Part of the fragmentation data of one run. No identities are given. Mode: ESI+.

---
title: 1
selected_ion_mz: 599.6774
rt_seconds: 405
peak_mz: [102.066, 124.080, 133.085, 144.077, 146.093, 155.099, 166.090, 177.112, 188.104, 199.125, 210.117, 221.138, 232.129, 265.165]
i: [24, 25, 100, 32, 23, 20, 38, 49, 30, 15, 25, 28, 20, 12]

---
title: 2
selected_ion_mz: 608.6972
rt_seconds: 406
peak_mz: [102.066, 117.090, 124.080, 133.085, 146.093, 155.098, 168.106, 177.112, 199.125, 221.138, 243.151, 265.165, 287.178, 309.190]
i: [30, 8, 35, 100, 18, 39, 10, 74, 34, 44, 25, 20, 7, 8]

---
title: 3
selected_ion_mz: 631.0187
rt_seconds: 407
peak_mz: [102.066, 124.080, 133.085, 144.076, 155.098, 166.090, 177.112, 188.103, 199.125, 210.116, 221.138, 254.142, 326.156, 631.019]
i: [21, 23, 100, 40, 19, 47, 57, 33, 20, 28, 27, 22, 21, 72]

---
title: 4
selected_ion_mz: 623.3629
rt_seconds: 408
peak_mz: [102.066, 124.080, 133.085, 144.076, 146.093, 155.098, 166.090, 168.107, 177.112, 199.125, 221.138, 243.151, 265.165, 309.192]
i: [24, 32, 100, 6, 20, 42, 6, 11, 59, 30, 37, 22, 19, 7]

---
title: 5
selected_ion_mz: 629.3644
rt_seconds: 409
peak_mz: [102.066, 124.080, 133.085, 144.076, 155.099, 166.090, 177.112, 188.102, 210.116, 221.139, 265.164, 359.088, 608.224, 626.231]
i: [24, 27, 100, 25, 19, 29, 50, 23, 21, 35, 23, 26, 23, 21]

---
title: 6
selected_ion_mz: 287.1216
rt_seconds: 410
peak_mz: [97.027, 115.053, 117.070, 128.069, 129.069, 130.063, 138.054, 157.066, 216.011, 225.091, 226.253, 244.037, 272.031, 273.036]
i: [49, 35, 30, 77, 58, 25, 20, 37, 21, 38, 23, 61, 100, 28]

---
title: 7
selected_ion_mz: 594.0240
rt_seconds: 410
peak_mz: [102.067, 124.082, 133.085, 144.075, 146.094, 155.098, 166.091, 177.112, 183.080, 199.125, 210.116, 221.140, 243.152, 265.162]
i: [16, 30, 100, 19, 38, 30, 24, 93, 35, 17, 19, 24, 16, 26]

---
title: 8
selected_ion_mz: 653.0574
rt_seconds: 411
peak_mz: [102.066, 117.090, 124.080, 133.085, 146.093, 155.099, 166.090, 168.106, 177.112, 199.125, 221.139, 243.151, 265.164, 309.190]
i: [18, 10, 24, 100, 23, 35, 7, 9, 67, 30, 31, 22, 21, 7]

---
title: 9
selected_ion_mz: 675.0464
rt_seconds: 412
peak_mz: [124.080, 133.085, 144.076, 146.093, 155.098, 166.090, 177.112, 188.103, 210.117, 221.139, 232.129, 254.143, 265.165, 675.046]
i: [21, 100, 33, 20, 21, 51, 54, 32, 30, 31, 30, 18, 18, 72]

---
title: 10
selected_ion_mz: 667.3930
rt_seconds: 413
peak_mz: [102.066, 117.090, 124.080, 133.085, 146.092, 155.098, 166.090, 168.107, 177.112, 199.126, 221.139, 243.151, 265.166, 392.253]
i: [30, 12, 33, 100, 18, 37, 9, 12, 80, 37, 41, 28, 26, 10]

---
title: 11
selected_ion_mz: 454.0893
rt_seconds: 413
peak_mz: [157.065, 190.032, 215.106, 216.110, 232.133, 233.137, 251.145, 257.044, 295.057, 391.158, 436.083, 450.195, 451.197, 454.092]
i: [100, 74, 62, 62, 34, 50, 32, 47, 90, 29, 66, 55, 27, 30]

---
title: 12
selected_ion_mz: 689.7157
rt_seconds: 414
peak_mz: [102.066, 124.080, 133.085, 144.076, 155.099, 166.090, 177.112, 188.103, 199.125, 210.116, 221.138, 232.130, 254.142, 689.722]
i: [20, 31, 100, 40, 21, 37, 72, 35, 23, 25, 31, 19, 26, 65]

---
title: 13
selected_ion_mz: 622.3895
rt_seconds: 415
peak_mz: [102.066, 117.091, 124.079, 133.085, 144.076, 146.094, 147.079, 155.100, 166.090, 177.112, 221.138, 261.159, 392.254, 622.393]
i: [31, 19, 49, 100, 29, 19, 22, 25, 30, 39, 31, 27, 22, 27]

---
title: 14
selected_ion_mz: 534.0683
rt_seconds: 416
peak_mz: [102.066, 124.080, 133.085, 144.076, 146.093, 155.099, 166.090, 168.107, 177.112, 190.120, 199.125, 221.139, 243.151, 265.165]
i: [40, 43, 100, 6, 32, 36, 8, 14, 58, 7, 25, 30, 14, 15]

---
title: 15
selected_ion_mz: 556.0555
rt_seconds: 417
peak_mz: [102.066, 124.080, 133.085, 144.076, 155.098, 166.090, 177.112, 188.103, 199.125, 210.116, 221.139, 232.129, 254.142, 556.058]
i: [30, 39, 100, 55, 24, 47, 69, 37, 22, 29, 27, 25, 23, 97]

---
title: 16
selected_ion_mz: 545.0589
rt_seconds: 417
peak_mz: [102.066, 124.080, 133.085, 144.076, 146.093, 155.099, 166.090, 168.107, 177.112, 188.103, 199.125, 221.139, 243.151, 265.164]
i: [38, 46, 100, 9, 33, 36, 8, 13, 63, 9, 24, 28, 12, 14]

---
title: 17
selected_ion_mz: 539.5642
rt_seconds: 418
peak_mz: [102.066, 124.080, 133.085, 144.076, 146.093, 155.099, 166.090, 168.106, 177.112, 188.103, 199.125, 221.138, 243.151, 265.165]
i: [44, 42, 100, 23, 40, 35, 30, 15, 66, 25, 21, 38, 14, 14]

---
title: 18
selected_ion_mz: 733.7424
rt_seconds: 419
peak_mz: [124.080, 133.085, 144.076, 166.090, 177.112, 188.103, 199.125, 210.116, 221.139, 232.129, 243.151, 254.142, 265.164, 733.746]
i: [22, 100, 43, 45, 59, 41, 15, 28, 30, 23, 22, 20, 20, 58]

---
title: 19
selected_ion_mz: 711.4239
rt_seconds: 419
peak_mz: [102.066, 124.080, 133.085, 144.077, 146.093, 155.098, 168.106, 175.098, 177.113, 199.123, 221.138, 243.151, 265.166, 309.190]
i: [20, 24, 100, 14, 16, 31, 9, 10, 49, 22, 43, 14, 20, 9]

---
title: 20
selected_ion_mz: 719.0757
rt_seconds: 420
peak_mz: [102.067, 117.089, 133.085, 144.076, 146.093, 155.099, 166.088, 177.112, 188.103, 221.141, 243.151, 265.164, 276.156, 441.298]
i: [31, 22, 100, 38, 48, 24, 26, 50, 38, 30, 29, 25, 23, 30]

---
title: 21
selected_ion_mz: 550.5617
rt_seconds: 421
peak_mz: [102.066, 124.080, 133.085, 144.076, 146.093, 155.099, 166.089, 168.107, 177.112, 188.103, 199.125, 210.116, 221.138, 265.164]
i: [40, 57, 100, 14, 48, 38, 24, 19, 66, 14, 24, 13, 27, 19]

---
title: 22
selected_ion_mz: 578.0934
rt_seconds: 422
peak_mz: [102.066, 124.080, 133.085, 144.076, 146.093, 155.098, 166.090, 168.107, 177.112, 188.103, 199.125, 221.138, 243.151, 265.165]
i: [36, 43, 100, 11, 30, 30, 12, 15, 64, 10, 23, 34, 16, 13]

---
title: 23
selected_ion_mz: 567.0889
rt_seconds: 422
peak_mz: [102.066, 117.090, 124.080, 133.085, 146.093, 155.099, 168.107, 177.112, 190.120, 199.125, 221.138, 243.151, 265.165, 565.369]
i: [37, 9, 43, 100, 30, 39, 15, 66, 8, 23, 36, 20, 14, 10]

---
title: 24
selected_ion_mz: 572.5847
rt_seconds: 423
peak_mz: [102.066, 124.080, 133.085, 144.077, 146.093, 155.099, 166.090, 168.107, 177.112, 188.103, 199.125, 210.117, 221.138, 243.151]
i: [46, 37, 100, 17, 33, 32, 18, 22, 68, 19, 25, 12, 36, 13]

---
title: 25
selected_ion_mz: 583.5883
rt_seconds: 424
peak_mz: [102.066, 124.080, 133.085, 144.076, 146.094, 155.099, 166.090, 168.107, 177.112, 188.103, 199.125, 221.139, 243.152, 303.099]
i: [38, 43, 100, 19, 29, 34, 22, 14, 65, 18, 22, 32, 14, 12]

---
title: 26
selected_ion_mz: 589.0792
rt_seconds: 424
peak_mz: [102.066, 124.080, 133.085, 144.076, 146.093, 155.098, 166.090, 168.107, 177.112, 188.103, 199.125, 221.139, 243.151, 265.165]
i: [34, 44, 100, 7, 32, 34, 9, 14, 67, 7, 26, 34, 16, 17]

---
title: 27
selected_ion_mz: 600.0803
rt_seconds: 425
peak_mz: [102.066, 117.090, 124.080, 133.085, 144.077, 146.093, 155.098, 166.090, 168.107, 177.112, 199.125, 221.138, 243.152, 265.164]
i: [40, 8, 45, 100, 9, 35, 35, 10, 17, 67, 24, 32, 17, 18]

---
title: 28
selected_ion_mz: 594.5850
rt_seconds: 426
peak_mz: [102.066, 124.080, 133.085, 144.076, 146.093, 155.099, 166.090, 168.107, 177.112, 188.103, 199.126, 210.116, 221.138, 243.151]
i: [38, 40, 100, 11, 37, 28, 16, 16, 68, 13, 30, 12, 32, 16]

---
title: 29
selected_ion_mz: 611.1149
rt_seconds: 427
peak_mz: [102.066, 124.080, 133.085, 146.093, 155.098, 166.090, 168.107, 177.112, 188.103, 190.120, 199.125, 221.138, 243.152, 265.165]
i: [33, 43, 100, 27, 32, 8, 14, 65, 8, 8, 26, 36, 18, 16]

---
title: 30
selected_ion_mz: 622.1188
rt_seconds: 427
peak_mz: [102.066, 124.080, 133.085, 144.076, 146.093, 155.098, 166.090, 168.107, 177.112, 188.103, 199.125, 221.139, 243.151, 265.165]
i: [32, 38, 100, 11, 31, 31, 12, 15, 62, 11, 24, 33, 15, 16]

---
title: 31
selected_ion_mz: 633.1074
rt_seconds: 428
peak_mz: [102.066, 124.080, 133.085, 146.093, 155.098, 166.090, 168.108, 177.112, 188.103, 199.125, 221.138, 243.151, 265.164, 633.106]
i: [35, 40, 100, 24, 29, 15, 13, 65, 14, 19, 35, 15, 12, 13]

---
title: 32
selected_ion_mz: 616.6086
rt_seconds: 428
peak_mz: [102.066, 124.080, 133.085, 144.076, 146.093, 155.099, 166.090, 168.107, 177.112, 199.125, 210.116, 221.138, 243.152, 265.165]
i: [37, 50, 100, 18, 34, 34, 27, 24, 81, 26, 14, 38, 17, 20]

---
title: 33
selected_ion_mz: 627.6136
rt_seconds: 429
peak_mz: [102.066, 124.080, 133.085, 144.076, 146.094, 155.098, 166.090, 168.107, 177.112, 188.102, 199.125, 210.116, 221.138, 265.165]
i: [33, 39, 100, 19, 32, 32, 26, 16, 62, 19, 23, 16, 34, 16]

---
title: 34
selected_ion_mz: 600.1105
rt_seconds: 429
peak_mz: [102.066, 124.080, 131.070, 133.085, 144.076, 146.094, 155.098, 168.107, 177.112, 188.103, 199.125, 221.138, 243.150, 265.165]
i: [27, 43, 10, 100, 18, 33, 35, 11, 60, 16, 25, 31, 22, 17]

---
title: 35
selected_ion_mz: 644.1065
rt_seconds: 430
peak_mz: [102.066, 117.090, 124.080, 133.085, 146.093, 155.098, 166.090, 168.107, 177.112, 188.103, 199.125, 221.139, 243.151, 265.165]
i: [31, 9, 43, 100, 31, 30, 13, 15, 64, 10, 23, 34, 19, 17]

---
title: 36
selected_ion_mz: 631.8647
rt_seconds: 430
peak_mz: [102.066, 124.080, 133.085, 144.076, 146.093, 155.099, 166.090, 168.107, 177.112, 199.125, 221.138, 243.152, 265.164, 309.191]
i: [27, 37, 100, 8, 26, 30, 11, 16, 66, 25, 40, 18, 18, 8]

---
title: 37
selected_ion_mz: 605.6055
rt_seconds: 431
peak_mz: [102.067, 117.090, 124.080, 133.085, 146.094, 155.098, 168.107, 177.113, 178.115, 188.102, 190.121, 199.125, 221.137, 243.151]
i: [34, 15, 41, 100, 34, 33, 14, 62, 12, 14, 14, 16, 36, 14]

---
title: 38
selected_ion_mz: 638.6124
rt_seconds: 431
peak_mz: [102.066, 124.080, 133.085, 144.076, 146.093, 155.098, 166.090, 168.107, 177.112, 188.103, 199.125, 221.139, 243.151, 265.165]
i: [36, 42, 100, 14, 35, 30, 22, 16, 60, 17, 25, 31, 15, 19]

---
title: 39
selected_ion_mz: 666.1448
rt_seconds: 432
peak_mz: [102.066, 124.080, 133.085, 144.076, 146.093, 155.098, 166.090, 168.107, 177.112, 188.103, 199.125, 221.139, 243.151, 265.164]
i: [31, 39, 100, 12, 28, 29, 13, 17, 60, 12, 22, 28, 19, 16]

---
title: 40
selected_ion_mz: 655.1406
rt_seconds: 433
peak_mz: [102.066, 124.080, 133.085, 144.077, 146.093, 155.099, 168.107, 177.112, 188.103, 190.120, 199.125, 221.138, 243.151, 265.164]
i: [37, 44, 100, 14, 35, 41, 17, 80, 12, 11, 30, 39, 23, 17]

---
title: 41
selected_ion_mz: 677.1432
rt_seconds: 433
peak_mz: [102.066, 124.080, 133.085, 146.093, 155.098, 166.090, 168.107, 177.112, 188.103, 199.125, 210.117, 221.139, 243.151, 265.165]
i: [35, 41, 100, 34, 30, 16, 17, 71, 13, 28, 13, 37, 12, 17]

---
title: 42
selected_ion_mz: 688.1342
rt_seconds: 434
peak_mz: [102.066, 124.080, 133.085, 144.076, 146.093, 155.099, 166.090, 168.107, 177.112, 188.103, 199.125, 221.138, 243.152, 265.165]
i: [28, 32, 100, 16, 27, 23, 14, 12, 60, 13, 24, 29, 17, 15]

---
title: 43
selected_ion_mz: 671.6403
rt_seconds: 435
peak_mz: [102.066, 124.080, 133.085, 144.076, 146.093, 155.098, 166.091, 168.107, 177.113, 188.103, 190.120, 199.125, 221.139, 243.151]
i: [24, 39, 100, 18, 29, 28, 17, 17, 62, 24, 15, 27, 36, 23]

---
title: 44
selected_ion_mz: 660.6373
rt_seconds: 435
peak_mz: [102.066, 117.091, 124.080, 133.085, 146.094, 155.099, 166.090, 168.107, 177.112, 199.126, 221.139, 251.047, 276.155, 348.221]
i: [21, 14, 32, 100, 18, 25, 25, 17, 64, 16, 25, 14, 12, 12]

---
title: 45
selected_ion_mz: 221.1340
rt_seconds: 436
peak_mz: [97.992, 102.930, 105.069, 109.049, 115.052, 117.069, 129.069, 134.956, 165.070, 189.069, 190.076, 191.085, 192.092, 219.080]
i: [8, 10, 9, 9, 33, 26, 12, 24, 29, 21, 21, 100, 61, 9]

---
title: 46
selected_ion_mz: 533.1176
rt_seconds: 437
peak_mz: [102.066, 124.079, 133.085, 146.093, 155.099, 168.106, 177.112, 188.103, 199.125, 221.137, 243.152, 287.204, 361.240, 515.244]
i: [64, 51, 100, 42, 43, 22, 72, 14, 27, 31, 14, 39, 42, 13]

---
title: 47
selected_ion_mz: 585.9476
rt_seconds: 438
peak_mz: [102.066, 124.080, 133.085, 144.076, 146.093, 155.098, 166.090, 168.106, 177.112, 188.103, 199.125, 221.138, 243.151, 265.164]
i: [44, 53, 100, 12, 34, 30, 13, 16, 65, 11, 19, 30, 15, 14]

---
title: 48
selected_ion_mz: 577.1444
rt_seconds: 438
peak_mz: [102.066, 124.080, 133.085, 144.076, 146.093, 155.099, 166.090, 168.107, 177.112, 190.119, 199.125, 221.139, 243.151, 265.165]
i: [44, 53, 100, 11, 40, 30, 11, 18, 62, 9, 24, 30, 15, 15]

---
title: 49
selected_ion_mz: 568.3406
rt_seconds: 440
peak_mz: [102.066, 124.080, 133.085, 146.093, 155.098, 166.089, 177.112, 183.080, 199.125, 215.038, 221.138, 233.049, 391.121, 392.124]
i: [42, 61, 100, 33, 37, 17, 66, 16, 27, 50, 26, 19, 78, 24]

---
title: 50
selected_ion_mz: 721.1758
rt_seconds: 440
peak_mz: [102.066, 117.090, 124.080, 133.085, 146.092, 155.098, 177.112, 188.102, 199.124, 210.116, 221.139, 243.151, 265.164, 441.298]
i: [32, 14, 42, 100, 36, 22, 50, 21, 25, 18, 44, 18, 21, 22]

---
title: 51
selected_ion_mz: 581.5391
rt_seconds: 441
peak_mz: [102.066, 124.079, 133.085, 146.093, 155.098, 168.107, 177.112, 190.119, 199.126, 221.139, 243.151, 265.165, 303.099, 407.094]
i: [45, 61, 100, 36, 38, 23, 67, 14, 30, 28, 21, 14, 50, 14]

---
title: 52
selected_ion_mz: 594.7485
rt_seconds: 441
peak_mz: [102.066, 124.080, 133.085, 146.093, 155.098, 166.090, 168.107, 177.112, 188.103, 190.120, 199.125, 221.138, 243.151, 265.164]
i: [41, 50, 100, 40, 36, 10, 23, 66, 12, 11, 27, 36, 14, 16]

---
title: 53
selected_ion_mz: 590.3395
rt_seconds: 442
peak_mz: [102.066, 124.080, 133.085, 144.076, 146.093, 155.099, 166.089, 168.107, 177.112, 188.102, 199.125, 221.138, 243.150, 265.164]
i: [42, 56, 100, 20, 35, 31, 16, 16, 57, 13, 24, 31, 15, 12]

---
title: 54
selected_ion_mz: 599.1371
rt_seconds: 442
peak_mz: [102.066, 124.080, 133.085, 144.076, 146.093, 155.098, 166.090, 168.107, 177.112, 188.103, 199.125, 221.139, 243.151, 265.166]
i: [42, 51, 100, 12, 33, 29, 13, 12, 59, 11, 21, 28, 16, 13]

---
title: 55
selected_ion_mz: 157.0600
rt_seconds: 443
peak_mz: [102.045, 115.053, 117.068, 126.046, 127.053, 128.061, 129.067, 155.060]
i: [7, 12, 6, 4, 19, 100, 18, 22]

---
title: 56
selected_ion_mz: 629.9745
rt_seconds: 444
peak_mz: [102.066, 124.080, 133.085, 144.076, 146.093, 155.098, 166.090, 168.107, 177.112, 188.102, 199.126, 221.139, 243.151, 265.164]
i: [37, 48, 100, 12, 36, 31, 14, 19, 64, 12, 22, 30, 12, 16]

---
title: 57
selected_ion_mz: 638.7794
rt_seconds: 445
peak_mz: [102.066, 124.080, 133.085, 144.076, 146.093, 155.098, 166.090, 168.106, 177.112, 190.119, 199.125, 221.138, 243.151, 265.164]
i: [43, 45, 100, 11, 36, 28, 14, 19, 60, 12, 24, 30, 15, 17]

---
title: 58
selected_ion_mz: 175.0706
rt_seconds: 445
peak_mz: [103.052, 107.048, 115.053, 116.058, 117.069, 127.053, 128.061, 129.068, 130.072, 155.060, 157.065]
i: [3, 3, 34, 3, 47, 17, 100, 35, 5, 23, 11]

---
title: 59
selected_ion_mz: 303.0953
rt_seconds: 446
peak_mz: [117.069, 128.118, 129.070, 137.045, 157.065, 238.062, 239.066, 239.106, 254.129, 255.065, 266.054, 267.062, 299.088, 300.094]
i: [21, 42, 38, 21, 58, 76, 56, 71, 21, 44, 71, 37, 100, 67]

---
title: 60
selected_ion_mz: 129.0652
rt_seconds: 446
peak_mz: [95.046, 98.013, 102.045, 110.099, 112.954, 115.055, 119.049, 126.051, 126.967, 127.055, 129.069]
i: [52, 38, 100, 69, 33, 29, 29, 25, 23, 90, 71]

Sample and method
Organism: Photorhabdus or Xenorhabdus
MS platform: impact
Preparation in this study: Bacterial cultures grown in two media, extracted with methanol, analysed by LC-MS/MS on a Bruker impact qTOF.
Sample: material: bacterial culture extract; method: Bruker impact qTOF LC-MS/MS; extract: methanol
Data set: PhotoXeno Thai screen
Accession: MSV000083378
